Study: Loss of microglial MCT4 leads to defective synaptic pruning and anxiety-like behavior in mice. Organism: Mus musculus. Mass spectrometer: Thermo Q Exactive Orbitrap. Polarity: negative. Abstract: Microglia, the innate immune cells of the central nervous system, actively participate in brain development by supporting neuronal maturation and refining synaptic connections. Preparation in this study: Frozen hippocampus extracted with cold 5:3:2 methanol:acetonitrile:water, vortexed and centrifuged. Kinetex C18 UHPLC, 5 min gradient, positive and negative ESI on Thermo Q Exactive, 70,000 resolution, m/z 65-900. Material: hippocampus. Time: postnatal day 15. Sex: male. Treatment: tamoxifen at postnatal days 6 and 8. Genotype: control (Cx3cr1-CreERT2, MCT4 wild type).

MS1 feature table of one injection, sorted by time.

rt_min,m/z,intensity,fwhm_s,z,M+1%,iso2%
1.43,167.019,3.3e3,5,-,-,-
1.44,152.970,1.5e4,22,-,-,-
1.44,288.898,6.7e3,39,-,-,-
1.44,166.930,6.4e3,45,-,-,-
1.44,141.984,3.7e3,5,-,-,-
1.45,215.009,5.7e3,5,-,-,-
1.45,162.980,4.5e3,8,-,-,-
1.45,143.914,3.0e3,4,-,-,-
1.46,146.995,5.0e3,19,-,-,-
1.46,209.961,4.3e3,4,-,-,-
1.46,172.973,4.1e3,2,-,-,-
1.46,112.998,4.1e3,2,-,-,-
1.47,159.014,3.4e4,23,1,12,-
1.47,178.948,7.1e3,38,-,-,-
1.47,138.018,3.9e3,10,-,-,-
1.48,117.003,1.1e4,20,-,-,-
1.48,74.992,8.5e3,17,-,-,-
1.48,113.988,4.1e3,4,-,-,-
1.48,190.918,3.9e3,6,-,-,-
1.49,109.940,1.3e4,18,-,-,-
1.49,192.933,7.0e3,14,-,-,-
1.50,168.910,3.8e4,39,-,-,-
1.50,164.938,1.1e4,37,-,-,-
1.50,187.918,8.9e3,26,-,-,-
1.50,206.949,5.1e3,37,-,-,-
1.50,238.954,4.2e4,46,-,-,-
1.50,252.969,2.0e4,46,-,-,-
1.50,236.991,1.8e4,21,-,-,-
1.50,180.965,1.1e4,22,-,-,-
1.50,183.909,5.9e3,31,-,-,-
1.50,225.920,5.2e3,12,-,-,-
1.50,158.958,4.6e3,10,-,-,-
1.50,144.110,4.4e3,6,-,-,-
1.51,169.908,3.8e4,32,-,-,-
1.51,170.905,1.5e4,34,-,-,-
1.51,194.981,1.1e4,21,-,-,-
1.51,200.880,6.5e3,45,-,-,-
1.51,256.910,5.1e3,28,-,-,-
1.51,126.018,4.8e3,23,-,-,-
1.51,122.958,3.7e3,9,-,-,-
1.52,196.943,4.1e4,44,-,-,-
1.52,202.025,1.7e4,26,-,-,-
1.52,267.931,4.5e3,5,-,-,-
1.53,210.921,4.2e4,37,-,-,-
1.53,222.976,3.0e4,23,1,16,17
1.53,208.960,1.9e4,27,-,-,-
1.53,212.916,1.5e4,41,-,-,-
1.53,188.009,1.3e4,25,-,-,-
1.53,93.945,1.3e4,18,-,-,-
1.53,239.899,9.7e3,13,-,-,-
1.53,220.929,9.4e3,18,-,-,-
1.53,211.904,9.3e3,10,-,-,-
1.53,186.953,8.1e3,29,-,-,-
1.53,200.968,8.0e3,47,-,-,-
1.53,176.933,6.6e3,37,-,-,-
1.53,137.935,4.7e3,11,-,-,-
1.53,94.982,4.7e3,8,-,-,-
1.53,162.066,4.6e3,12,-,-,-
1.53,133.984,4.4e3,10,-,-,-
1.53,214.984,4.3e3,15,-,-,-
1.53,184.949,4.2e3,8,-,-,-
1.53,289.896,3.7e3,8,-,-,-
1.53,293.891,3.7e3,4,-,-,-
1.54,224.938,3.6e4,48,-,-,-
1.54,144.998,3.3e4,24,1,16,-
1.54,196.905,2.4e4,32,-,-,-
1.54,211.918,2.3e4,38,-,-,-
1.54,203.022,2.0e4,28,-,-,-
1.54,175.995,1.2e4,52,-,-,-
1.54,134.959,1.1e4,31,-,-,-
1.54,102.987,1.0e4,24,-,-,-
1.54,184.937,8.6e3,45,-,-,-
1.54,248.924,8.2e3,28,-,-,-
1.54,276.955,6.9e3,20,-,-,-
1.54,94.003,4.5e3,5,-,-,-
1.54,93.027,3.2e3,4,-,-,-
1.55,151.951,2.6e4,32,-,-,-
1.55,179.946,1.9e4,26,-,-,-
1.55,134.938,1.1e4,30,-,-,-
1.55,91.002,7.9e3,16,-,-,-
1.55,147.963,7.0e3,18,-,-,-
1.55,142.995,5.4e3,12,-,-,-
1.55,108.936,4.4e3,15,-,-,-
1.55,168.988,4.3e3,5,-,-,-
1.55,299.098,4.2e3,5,-,-,-
1.56,198.900,1.1e4,17,-,-,-
1.56,234.945,8.3e3,26,-,-,-
1.56,238.901,4.6e3,6,-,-,-
1.57,193.962,5.9e4,37,-,-,-
1.57,91.930,3.3e4,30,-,-,-
1.57,135.956,3.2e4,29,-,-,-
1.57,256.927,2.7e4,32,-,-,-
1.57,270.942,2.1e4,42,-,-,-
1.57,228.964,2.0e4,53,-,-,-
1.57,253.915,8.1e3,16,-,-,-
1.57,280.912,7.2e3,19,-,-,-
1.57,116.078,4.3e3,8,-,-,-
1.57,332.981,3.9e3,9,-,-,-
1.57,266.897,3.3e3,8,-,-,-
1.57,100.998,3.2e4,5,-,-,-
